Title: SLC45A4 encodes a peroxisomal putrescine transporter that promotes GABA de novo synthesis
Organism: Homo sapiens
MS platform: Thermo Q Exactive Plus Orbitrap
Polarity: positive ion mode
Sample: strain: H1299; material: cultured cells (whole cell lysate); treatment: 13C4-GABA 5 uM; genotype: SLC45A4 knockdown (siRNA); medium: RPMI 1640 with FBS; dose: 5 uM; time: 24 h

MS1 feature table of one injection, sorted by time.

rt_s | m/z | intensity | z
475 | 288.289 | 1.0e5 | -
476 | 301.098 | 3.5e4 | -
476 | 203.091 | 3.8e4 | -
478 | 196.118 | 3.4e4 | -
478 | 134.066 | 1.2e5 | -
478 | 92.047 | 3.6e4 | -
479 | 106.050 | 2.0e5 | -
479 | 249.051 | 4.7e4 | -
479 | 134.066 | 6.8e4 | -
479 | 180.159 | 4.3e4 | -
480 | 335.181 | 7.4e4 | -
480 | 286.249 | 4.6e4 | -
480 | 230.007 | 3.8e4 | -
480 | 118.065 | 3.9e4 | -
481 | 157.083 | 3.4e4 | -
483 | 324.102 | 6.8e4 | -
483 | 346.084 | 3.8e4 | -
483 | 208.025 | 7.8e4 | -
484 | 299.110 | 3.6e4 | -
484 | 87.056 | 1.7e5 | -
485 | 155.042 | 8.8e4 | -
486 | 132.102 | 1.3e5 | -
486 | 116.034 | 5.9e4 | -
486 | 177.025 | 4.8e4 | -
487 | 253.010 | 1.3e5 | -
487 | 303.061 | 3.9e4 | -
488 | 259.154 | 3.7e4 | -
488 | 182.165 | 3.6e4 | -
488 | 253.060 | 1.0e5 | -
489 | 335.013 | 3.6e4 | -
490 | 212.034 | 1.6e5 | -
490 | 134.064 | 8.6e4 | -
490 | 328.012 | 3.6e4 | -
491 | 262.981 | 2.2e5 | -
492 | 231.029 | 1.6e5 | -
492 | 215.051 | 5.0e4 | -
492 | 337.104 | 4.8e4 | -
493 | 410.999 | 6.3e4 | -
494 | 184.003 | 9.5e4 | -
494 | 160.133 | 6.7e4 | -
